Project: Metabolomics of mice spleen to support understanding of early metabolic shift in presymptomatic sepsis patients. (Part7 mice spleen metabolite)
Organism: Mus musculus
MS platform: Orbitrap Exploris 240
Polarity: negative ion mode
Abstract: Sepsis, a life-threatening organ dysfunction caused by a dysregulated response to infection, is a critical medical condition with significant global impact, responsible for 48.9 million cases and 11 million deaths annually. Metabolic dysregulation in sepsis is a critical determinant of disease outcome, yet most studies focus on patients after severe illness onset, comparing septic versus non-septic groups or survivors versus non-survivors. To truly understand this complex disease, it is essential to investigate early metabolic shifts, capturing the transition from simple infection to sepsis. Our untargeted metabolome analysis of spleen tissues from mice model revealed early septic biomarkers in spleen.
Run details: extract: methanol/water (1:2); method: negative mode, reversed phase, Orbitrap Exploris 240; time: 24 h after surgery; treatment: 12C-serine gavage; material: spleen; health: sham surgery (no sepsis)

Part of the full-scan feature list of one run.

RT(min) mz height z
6.53 626.205 3.0e5 -
6.53 616.177 3.0e5 1
6.53 331.128 2.8e5 -
6.53 443.251 2.6e5 -
6.53 651.303 2.2e5 2
6.53 353.036 1.8e5 -
6.53 580.199 1.8e5 -
6.53 404.068 1.8e5 -
6.53 389.013 1.4e5 -
6.53 399.115 1.4e5 -
6.53 878.118 1.3e5 3
6.53 608.368 1.2e5 -
6.53 390.002 1.1e5 -
6.53 406.068 1.0e5 -
6.53 722.832 9.9e4 2
6.53 431.053 9.8e4 -
6.53 348.118 9.7e4 -
6.53 414.186 9.1e4 -
6.53 550.325 9.0e4 -
6.53 508.995 7.8e4 -
6.53 379.109 6.7e4 -
6.53 421.039 6.2e4 -
6.53 476.050 5.8e4 -
6.54 916.460 4.8e5 3
6.54 362.172 1.6e5 1
6.54 440.035 1.4e5 -
6.54 409.105 8.4e4 -
6.54 785.898 8.1e4 2
6.54 358.198 8.0e4 -
6.54 430.006 6.7e4 -
6.56 867.923 2.2e5 2
6.56 760.426 1.5e5 1
6.56 483.237 1.0e5 -
6.57 343.199 3.0e5 1
6.57 345.157 8.3e4 -
6.57 594.351 7.3e4 -
6.57 457.192 6.1e4 -
6.57 501.218 5.9e4 -
6.58 833.957 3.6e5 2
6.58 366.180 2.7e5 -
6.58 393.200 2.2e5 -
6.58 447.074 1.7e5 -
6.58 416.144 1.7e5 -
6.58 573.764 1.3e5 2
6.58 639.809 8.4e4 -
6.58 389.187 7.9e4 -
6.58 430.181 7.7e4 -
6.58 402.076 7.5e4 -
6.58 368.177 6.8e4 -
6.58 370.138 6.6e4 -
6.59 654.335 5.0e5 2
6.59 538.245 2.8e5 2
6.59 574.383 2.8e5 -
6.59 316.188 2.4e5 -
6.59 472.058 2.1e5 -
6.59 403.200 1.7e5 1
6.59 441.129 1.5e5 -
6.59 427.060 1.4e5 -
6.59 395.123 1.2e5 -
6.59 334.177 1.0e5 -
6.59 417.031 7.5e4 -
6.59 489.163 5.6e4 -
6.60 375.171 5.4e5 -
6.60 586.268 4.2e5 1
6.60 357.164 2.9e5 -
6.60 576.239 2.8e5 -
6.60 343.096 2.5e5 -
6.60 368.036 2.3e5 -
6.60 311.159 2.3e5 -
6.60 645.811 1.9e5 2
6.60 924.430 1.5e5 2
6.60 370.033 1.2e5 1
6.60 384.099 1.2e5 -
6.60 386.099 1.2e5 -
6.60 701.885 1.1e5 -
6.60 345.097 1.0e5 -
6.60 544.372 9.1e4 -
6.60 411.084 8.2e4 -
6.60 401.071 7.9e4 -
6.60 369.044 7.6e4 -
6.60 279.148 6.9e4 -
6.60 376.070 6.1e4 -
6.60 489.026 5.9e4 -
6.60 456.081 5.8e4 -
6.61 286.177 5.6e5 1
6.61 413.204 2.5e5 1
6.61 456.295 1.8e5 -
6.61 333.068 1.2e5 -
6.61 342.088 1.2e5 -
6.61 439.254 8.6e4 -
6.61 379.146 8.2e4 -
6.61 400.170 7.5e4 -
6.61 485.224 6.8e4 -
6.62 462.200 4.4e5 1
6.62 452.171 3.6e5 1
6.62 475.177 3.2e5 1
6.62 416.194 2.8e5 1
6.62 485.259 1.8e5 -
6.62 517.195 1.6e5 -
6.62 366.146 1.6e5 -
6.62 467.261 1.2e5 -
6.62 272.162 1.0e5 -
6.62 360.214 7.7e4 -
6.63 513.267 1.2e5 -
6.63 378.203 8.6e4 -
6.63 314.209 8.4e4 -
6.63 348.193 6.5e4 -
6.64 259.130 4.4e5 -
6.64 555.315 3.6e5 1
6.64 390.204 1.6e5 1
6.64 373.123 1.5e5 -
6.64 827.394 1.1e5 2
6.64 609.283 9.1e4 -
6.64 229.119 6.3e4 -
6.65 326.209 4.6e5 -
6.65 334.123 2.0e5 1
6.65 440.201 1.4e5 -
6.67 391.220 4.2e5 1
6.67 904.959 3.5e5 2
6.67 598.271 2.5e5 1
6.67 428.288 2.4e5 -
6.67 292.130 2.3e5 -
6.67 316.188 2.1e5 -
6.67 279.084 2.1e5 -
6.67 520.255 1.9e5 -
6.67 484.278 1.7e5 -
6.67 573.764 1.5e5 2
6.67 494.224 1.5e5 -
6.67 360.196 1.4e5 -
6.67 380.230 1.3e5 -
6.67 547.274 1.1e5 -
6.67 428.149 1.1e5 -
6.67 396.212 1.1e5 -
6.67 464.200 9.8e4 -
6.67 159.066 9.1e4 -
6.67 791.875 7.7e4 -
6.67 645.420 6.8e4 -
6.67 428.252 6.6e4 -
6.67 430.181 5.9e4 -
6.67 588.363 5.5e4 -
6.68 241.119 2.6e5 -
6.68 118.993 8.0e4 -
6.68 441.235 7.2e4 -
6.68 590.357 6.7e4 -
6.68 454.097 6.7e4 -
6.68 441.176 6.4e4 -
6.68 564.266 5.7e4 -
6.69 954.803 3.2e5 3
6.69 357.164 1.9e5 -
6.69 916.459 1.7e5 3
6.69 883.936 1.7e5 2
6.69 343.096 1.6e5 -
6.69 344.183 1.2e5 -
6.69 311.159 1.1e5 -
6.70 364.188 4.1e5 1
6.70 378.065 3.2e5 1
6.70 624.344 1.5e5 -
6.70 368.036 8.1e4 -
6.70 369.044 5.6e4 -
6.71 440.035 4.7e5 1
6.71 444.197 3.4e5 -
6.71 409.105 2.4e5 -
6.71 430.006 2.4e5 -
6.71 626.323 1.4e5 -
6.71 786.895 1.3e5 2
6.71 591.233 1.2e5 -
6.71 363.100 1.0e5 -
6.71 478.181 1.0e5 -
6.71 395.037 9.2e4 -
6.71 432.003 8.7e4 -
6.71 748.359 6.9e4 2
6.71 559.260 6.6e4 -
6.71 431.087 5.8e4 -
6.72 835.397 6.0e4 -
6.73 580.771 6.6e4 2
6.73 940.478 6.1e4 -
6.73 332.162 5.8e4 -
6.73 427.256 5.6e4 -
6.74 125.873 2.9e5 -
6.74 405.251 2.8e5 1
6.74 316.167 2.5e5 -
6.74 490.181 1.7e5 -
6.74 121.029 1.4e5 -
6.74 412.165 9.1e4 -
6.74 92.920 8.4e4 -
6.74 371.230 6.1e4 -
6.75 492.197 1.1e5 -
6.75 334.178 1.1e5 -
6.75 374.222 1.1e5 -
6.75 227.104 1.0e5 -
6.75 545.253 9.2e4 -
6.75 401.241 9.2e4 -
6.75 452.238 9.0e4 -
6.75 414.180 7.2e4 -
6.75 275.105 6.1e4 -
6.75 327.117 6.0e4 -
6.75 158.082 5.9e4 -
6.75 300.136 5.9e4 -
6.75 384.251 5.8e4 -
6.77 100.934 5.0e5 -
6.77 243.135 3.2e5 -
6.77 320.162 1.9e5 -
6.77 357.128 1.4e5 -
6.77 143.935 6.8e4 -
6.77 207.012 6.3e4 -
6.78 399.261 4.7e5 1
6.78 412.050 4.0e5 -
6.78 660.279 2.2e5 1
6.78 307.130 1.5e5 -
6.78 345.143 1.2e5 -
6.78 402.021 1.2e5 -
6.78 555.319 8.4e4 -
6.79 160.842 2.3e5 -
6.79 126.881 2.3e5 -
6.79 170.871 2.0e5 -
6.79 172.868 1.5e5 -
6.79 846.380 1.3e5 1
6.79 134.865 1.1e5 -
6.79 164.836 8.0e4 -
6.79 305.118 7.4e4 -
6.79 159.066 6.5e4 -
6.80 513.255 3.4e5 1
6.80 162.839 2.5e5 -
6.80 344.219 1.5e5 -
6.80 435.238 1.4e5 -
6.80 229.874 1.3e5 -
6.80 248.887 1.0e5 -
6.80 462.257 1.0e5 1
6.80 207.837 9.4e4 -
6.80 219.845 7.1e4 -
6.80 445.267 6.6e4 -
6.80 458.212 6.0e4 -
6.80 189.858 6.0e4 -
6.80 826.459 5.9e4 -
6.80 233.861 5.7e4 -
6.81 128.878 1.6e5 -
6.81 183.848 1.4e5 -
6.81 185.845 1.0e5 -
6.81 360.195 8.5e4 -
6.81 153.900 7.6e4 -
6.81 205.840 7.6e4 -
6.81 187.861 7.3e4 -
6.82 293.114 2.2e5 -
6.82 364.201 1.9e5 -
6.82 391.220 1.5e5 -
6.82 461.089 1.4e5 -
6.82 465.185 7.6e4 -
6.82 430.160 7.2e4 -
6.82 392.220 7.2e4 -
6.82 348.157 6.1e4 -
6.83 606.388 4.3e5 1
6.83 357.214 1.8e5 -
6.83 891.446 8.5e4 -
6.84 345.143 5.0e5 -
6.84 314.209 4.8e5 -
6.84 330.204 4.0e5 -
6.84 402.021 3.9e5 1
6.84 886.394 3.5e5 1
6.84 406.084 3.1e5 -
6.84 563.194 1.5e5 -
6.84 428.202 1.5e5 -
6.84 608.230 1.5e5 -
6.84 435.056 1.4e5 1
6.84 609.236 1.4e5 -
6.84 376.073 1.3e5 -
6.84 903.495 1.3e5 2
6.84 393.125 1.2e5 -
6.84 531.187 1.2e5 1
6.84 321.163 1.0e5 -
6.84 594.330 9.0e4 -
6.84 444.197 8.9e4 -
6.84 563.124 8.5e4 -
6.84 203.082 8.1e4 -
6.84 381.076 7.4e4 -
6.84 425.027 6.8e4 -
6.84 366.044 5.8e4 -
6.85 377.081 5.3e5 1
6.85 413.131 2.5e5 -
6.85 474.239 2.4e5 1
6.85 313.133 2.2e5 -
6.85 418.084 2.1e5 1
6.85 445.068 2.0e5 -
6.85 578.357 1.7e5 -
6.85 367.052 1.7e5 -
6.85 372.214 1.2e5 -
6.85 230.140 1.2e5 -
6.85 362.133 1.1e5 -
6.85 523.011 1.1e5 -
6.85 490.065 9.4e4 -
6.85 513.056 8.8e4 -
6.85 410.054 8.5e4 -
6.85 236.979 8.5e4 -
6.85 407.113 8.2e4 -
6.85 340.151 8.0e4 -
6.85 303.152 7.0e4 -
6.85 426.034 6.8e4 -
6.85 369.049 6.3e4 -
6.85 247.119 6.2e4 -
6.85 447.069 6.1e4 -
6.85 315.129 5.7e4 -
6.87 692.256 5.5e5 1
6.87 614.239 4.8e5 1
6.87 641.258 4.3e5 1
6.87 300.193 3.6e5 -
6.87 637.246 2.6e5 1
6.87 673.314 2.4e5 -
6.87 578.263 2.3e5 -
6.87 856.426 2.3e5 -
6.87 570.221 1.9e5 -
6.87 498.341 1.1e5 -
6.87 723.185 1.1e5 -
6.87 414.186 7.4e4 -
6.87 713.157 7.3e4 -
6.88 937.459 2.5e5 1
6.88 340.224 1.9e5 1
6.88 709.341 1.2e5 2
6.88 454.217 5.7e4 -
6.89 844.445 1.4e5 2
6.89 172.098 6.5e4 -
6.90 673.819 3.1e5 2
6.90 350.151 1.6e5 -
6.90 362.209 1.6e5 -
6.90 198.114 6.0e4 -
6.90 371.230 5.8e4 -
6.91 562.268 4.3e5 1
6.91 545.252 4.1e5 1
6.91 357.128 2.3e5 -
6.91 289.141 2.3e5 1
6.91 243.135 1.3e5 -
6.91 616.801 7.4e4 2
6.91 661.405 6.3e4 -
6.92 456.063 2.5e5 1
6.92 446.034 1.4e5 -
6.92 617.331 7.4e4 -
6.92 888.474 7.4e4 -
6.93 461.089 1.2e5 -
6.93 358.198 1.0e5 -
6.93 384.154 6.6e4 -
6.94 430.160 1.3e5 -
6.94 713.308 9.2e4 -
6.94 723.337 9.1e4 1
6.94 791.324 7.8e4 -
6.94 487.278 7.6e4 -
6.94 348.193 7.5e4 -
6.94 740.326 5.8e4 -
6.95 748.848 4.3e5 2
6.95 384.175 1.6e5 -
6.95 274.166 1.3e5 -
6.95 306.159 7.2e4 -
6.96 616.311 1.4e5 -
6.96 333.178 1.1e5 -
6.96 537.268 1.0e5 -
6.96 827.882 7.8e4 2
6.96 378.203 7.8e4 -
6.98 459.283 5.5e5 1
6.98 413.277 3.7e5 -
6.98 472.260 1.7e5 -
6.98 359.089 1.1e5 -
6.98 88.042 7.4e4 -
6.98 819.324 7.1e4 2
6.98 88.097 6.5e4 -
6.98 379.990 6.1e4 -
6.98 494.155 6.1e4 -
6.98 803.354 6.1e4 -
6.99 756.525 2.9e5 1
6.99 498.330 2.9e5 1
6.99 272.162 2.8e5 -
6.99 386.154 2.4e5 -
6.99 615.409 2.3e5 -
6.99 612.323 1.2e5 -
7.00 202.079 5.3e5 -
7.00 442.165 3.3e5 1
7.00 395.151 1.6e5 -
7.00 468.113 1.6e5 -
7.00 478.141 1.5e5 -
7.00 432.136 1.5e5 -
7.00 396.159 1.5e5 -
7.00 488.170 1.5e5 -
7.00 163.929 1.0e5 -
7.00 334.178 1.0e5 -
7.00 510.152 9.0e4 -
7.00 470.109 7.5e4 -
7.00 556.158 6.6e4 -
7.00 491.119 5.8e4 -
7.00 318.192 5.5e4 -
7.01 410.227 4.2e5 1
7.01 171.066 3.5e5 1
7.01 441.157 2.9e5 -
7.01 76.166 2.7e5 -
7.01 401.223 2.5e5 -
7.01 350.151 2.2e5 -
7.01 431.128 2.2e5 -
7.01 478.215 2.0e5 1
7.01 471.168 2.0e5 -
7.01 487.162 1.9e5 -
7.01 199.043 1.0e5 -
7.01 427.217 1.0e5 -
7.01 398.160 8.5e4 -
7.01 437.163 8.0e4 -
7.01 127.076 7.7e4 -
